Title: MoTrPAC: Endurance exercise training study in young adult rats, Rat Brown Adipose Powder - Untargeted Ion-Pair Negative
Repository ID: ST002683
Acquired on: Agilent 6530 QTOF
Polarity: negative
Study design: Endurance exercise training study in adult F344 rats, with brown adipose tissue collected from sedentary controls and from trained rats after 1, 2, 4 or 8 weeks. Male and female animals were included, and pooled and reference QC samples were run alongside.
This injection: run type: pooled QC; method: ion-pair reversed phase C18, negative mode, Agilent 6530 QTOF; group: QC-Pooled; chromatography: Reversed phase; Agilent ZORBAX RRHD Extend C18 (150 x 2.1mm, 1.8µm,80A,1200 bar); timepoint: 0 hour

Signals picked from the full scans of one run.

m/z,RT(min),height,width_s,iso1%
542.239,2.39,7.7e3,8,-
607.292,2.39,7.6e3,5,29
536.219,2.39,6.6e3,8,-
294.201,2.39,6.2e3,6,-
677.343,2.39,6.2e3,8,-
748.417,2.39,6.1e3,6,-
619.333,2.39,6.0e3,6,-
441.260,2.39,5.3e3,8,-
754.437,2.39,5.2e3,6,-
766.390,2.39,5.1e3,7,47
310.151,2.39,5.1e3,8,-
277.084,2.39,4.9e3,9,-
377.123,2.39,4.8e3,8,-
695.316,2.39,4.7e3,7,39
618.223,2.39,4.7e3,9,30
594.134,2.39,4.6e3,8,-
283.104,2.39,4.6e3,8,-
448.194,2.39,4.3e3,5,-
312.070,2.39,4.3e3,22,-
683.362,2.39,4.1e3,7,-
594.230,2.39,4.1e3,9,-
462.232,2.39,4.0e3,6,-
742.396,2.39,3.9e3,7,-
760.368,2.39,3.8e3,7,-
772.410,2.39,3.7e3,6,-
466.256,2.39,3.7e3,5,-
600.355,2.39,3.7e3,7,-
454.300,2.39,3.6e3,7,-
459.229,2.39,3.6e3,4,-
555.235,2.39,3.5e3,10,-
389.163,2.39,3.5e3,10,-
435.238,2.39,3.5e3,6,-
270.005,2.39,3.4e3,11,-
530.198,2.39,3.4e3,6,-
564.182,2.39,3.2e3,8,-
441.057,2.39,3.2e3,10,-
538.217,2.39,3.0e3,7,-
760.455,2.39,2.9e3,5,-
583.299,2.39,2.9e3,7,-
919.464,2.39,2.8e3,5,-
901.495,2.39,2.8e3,4,-
588.319,2.39,2.7e3,5,-
451.212,2.39,2.7e3,4,-
544.235,2.39,2.7e3,7,-
848.392,2.39,2.6e3,7,-
391.160,2.39,2.6e3,6,-
457.229,2.39,2.6e3,6,-
907.512,2.39,2.6e3,5,-
131.945,2.39,2.5e3,17,-
762.368,2.39,2.4e3,4,-
541.231,2.39,2.3e3,7,-
438.049,2.39,2.3e3,7,-
836.439,2.39,2.2e3,5,-
726.286,2.39,2.2e3,5,-
753.432,2.39,2.2e3,6,-
765.278,2.39,2.1e3,7,-
708.314,2.39,2.1e3,8,-
683.274,2.39,2.1e3,7,-
621.331,2.39,2.1e3,5,-
759.256,2.39,2.1e3,6,-
676.340,2.39,2.0e3,4,-
524.266,2.40,1.1e4,8,-
402.159,2.40,8.7e3,11,-
396.139,2.40,8.4e3,11,23
606.271,2.40,5.6e3,10,-
179.056,2.40,5.3e3,7,-
429.103,2.40,5.3e3,9,-
110.025,2.40,4.5e3,12,-
541.130,2.40,4.4e3,12,32
567.191,2.40,4.3e3,8,44
576.162,2.40,3.7e3,12,-
377.207,2.40,3.4e3,8,-
215.065,2.40,3.2e3,9,-
612.201,2.40,3.2e3,9,-
300.115,2.40,2.9e3,18,-
561.171,2.40,2.7e3,9,-
771.299,2.40,2.6e3,8,-
735.259,2.40,2.3e3,5,-
771.400,2.40,2.3e3,5,-
548.258,2.40,2.3e3,6,-
379.121,2.40,2.3e3,9,-
702.296,2.40,2.3e3,8,-
200.057,2.40,2.3e3,11,-
765.376,2.40,2.3e3,6,-
309.062,2.40,2.2e3,11,-
221.085,2.40,2.2e3,11,-
558.163,2.40,2.2e3,6,-
736.376,2.40,2.1e3,4,-
368.077,2.42,9.2e3,10,23
453.194,2.42,6.8e3,13,-
465.146,2.42,6.8e3,10,24
777.317,2.42,3.2e3,8,-
549.219,2.42,3.1e3,9,-
523.062,2.42,2.9e3,9,-
700.226,2.42,2.6e3,18,-
629.154,2.42,2.6e3,21,-
549.148,2.42,2.3e3,12,-
473.163,2.42,2.1e3,7,-
364.166,2.42,2.1e3,7,-
753.327,2.42,2.1e3,8,-
